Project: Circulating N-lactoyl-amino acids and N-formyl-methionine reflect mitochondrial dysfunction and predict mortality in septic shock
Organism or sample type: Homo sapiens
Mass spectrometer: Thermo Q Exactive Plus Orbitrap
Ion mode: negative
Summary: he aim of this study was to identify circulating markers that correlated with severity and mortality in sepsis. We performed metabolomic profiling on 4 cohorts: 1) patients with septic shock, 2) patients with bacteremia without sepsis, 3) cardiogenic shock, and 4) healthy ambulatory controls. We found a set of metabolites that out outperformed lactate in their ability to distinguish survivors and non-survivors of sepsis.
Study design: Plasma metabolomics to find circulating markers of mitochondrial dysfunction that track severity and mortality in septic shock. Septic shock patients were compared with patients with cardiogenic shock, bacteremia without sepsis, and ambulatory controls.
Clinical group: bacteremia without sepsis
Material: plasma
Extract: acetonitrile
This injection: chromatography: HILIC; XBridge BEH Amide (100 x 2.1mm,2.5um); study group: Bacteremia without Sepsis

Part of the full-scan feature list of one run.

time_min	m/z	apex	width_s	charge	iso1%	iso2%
4.40	280.070	5.3e5	7	1	11	29
4.40	207.087	2.6e5	5	-	-	-
4.40	415.197	1.7e5	7	-	-	-
4.40	307.090	1.1e5	7	-	-	-
4.40	356.099	8.9e4	5	-	-	-
4.40	223.009	5.3e4	8	-	-	-
4.40	407.099	4.9e4	6	-	-	-
4.40	695.362	4.5e4	5	-	-	-
4.40	102.038	4.4e4	34	-	-	-
4.40	318.996	4.1e4	7	-	-	-
4.42	158.082	4.9e5	6	-	-	-
4.42	303.072	4.7e5	5	-	-	-
4.42	216.088	4.2e5	5	1	10	-
4.42	261.028	4.0e5	5	-	-	-
4.42	138.023	2.5e5	6	-	-	-
4.42	300.039	1.4e5	6	-	-	-
4.42	269.139	1.3e5	7	-	-	-
4.42	376.200	1.1e5	6	-	-	-
4.42	144.030	1.1e5	11	-	-	-
4.42	156.067	1.0e5	7	-	-	-
4.42	265.019	1.0e5	11	-	-	-
4.42	204.998	1.0e5	10	-	-	-
4.42	286.039	9.0e4	13	-	-	-
4.42	193.072	6.9e4	5	-	-	-
4.42	235.072	5.6e4	8	-	-	-
4.42	347.022	5.2e4	8	-	-	-
4.42	289.069	4.9e4	6	-	-	-
4.42	276.091	4.4e4	7	-	-	-
4.42	220.945	4.2e4	10	-	-	-
4.42	417.213	3.8e4	8	-	-	-
4.42	222.086	3.5e4	8	-	-	-
4.42	767.350	3.4e4	5	-	-	-
4.42	122.000	3.3e4	13	-	-	-
4.44	165.005	8.3e5	11	-	-	-
4.44	85.005	7.5e5	6	-	-	-
4.44	212.090	4.7e5	6	-	-	-
4.44	233.026	4.4e5	5	-	-	-
4.44	406.070	4.2e5	5	-	-	-
4.44	225.113	3.6e5	6	-	-	-
4.44	174.077	3.4e5	6	-	-	-
4.44	143.054	2.6e5	5	-	-	-
4.44	208.935	2.5e5	7	-	-	-
4.44	195.063	2.3e5	6	-	-	-
4.44	179.046	1.7e5	5	-	-	-
4.44	309.086	1.6e5	6	-	-	-
4.44	150.023	1.6e5	5	-	-	-
4.44	235.023	1.6e5	5	-	-	-
4.44	170.080	1.5e5	6	-	-	-
4.44	495.223	1.4e5	6	1	40	-
4.44	219.077	1.2e5	8	-	-	-
4.44	197.049	1.0e5	5	-	-	-
4.44	288.091	9.3e4	5	-	-	-
4.44	191.093	7.5e4	5	-	-	-
4.44	311.083	6.8e4	5	-	-	-
4.44	252.083	6.8e4	5	-	-	-
4.44	117.929	6.5e4	20	-	-	-
4.44	177.077	6.4e4	10	-	-	-
4.44	250.981	5.4e4	6	-	-	-
4.44	222.937	5.2e4	11	-	-	-
4.44	120.057	4.7e4	20	-	-	-
4.44	527.286	3.9e4	8	-	-	-
4.44	182.989	3.9e4	16	-	-	-
4.44	191.108	3.7e4	25	-	-	-
4.44	198.992	3.5e4	11	-	-	-
4.44	114.056	3.2e4	14	-	-	-
4.46	243.018	9.9e5	7	1	7	-
4.46	181.009	3.5e5	13	-	-	-
4.46	172.061	2.9e5	7	-	-	-
4.46	212.023	2.8e5	5	-	-	-
4.46	267.124	9.8e4	7	-	-	-
4.46	408.067	9.7e4	5	-	-	-
4.46	204.971	9.4e4	11	-	-	-
4.46	100.986	7.6e4	14	-	-	-
4.46	156.965	5.3e4	11	-	-	-
4.46	157.037	5.1e4	10	-	-	-
4.46	200.043	5.1e4	8	-	-	-
4.46	146.082	4.7e4	5	-	-	-
4.46	261.055	4.6e4	5	-	-	-
4.46	228.064	4.5e4	5	-	-	-
4.46	134.047	4.2e4	41	-	-	-
4.46	146.966	3.7e4	6	-	-	-
4.48	181.037	4.1e5	8	-	-	-
4.48	155.057	1.2e5	6	-	-	-
4.48	300.084	8.3e4	6	-	-	-
4.48	351.177	6.1e4	6	-	-	-
4.48	262.955	5.1e4	11	-	-	-
4.48	286.974	4.3e4	10	-	-	-
4.48	205.072	4.2e4	10	-	-	-
4.50	152.996	1.1e6	5	-	-	-
4.50	381.151	9.4e5	6	1	14	-
4.50	283.078	4.8e5	8	1	9	-
4.50	99.007	3.4e5	17	-	-	-
4.50	116.972	3.1e5	11	-	-	-
4.50	235.039	2.5e5	5	-	-	-
4.50	194.046	1.7e5	10	-	-	-
4.50	246.981	1.6e5	11	-	-	-
4.50	182.043	1.4e5	5	-	-	-
4.50	481.208	1.3e5	7	-	-	-
4.50	282.156	1.1e5	7	-	-	-
4.50	260.078	1.1e5	5	-	-	-
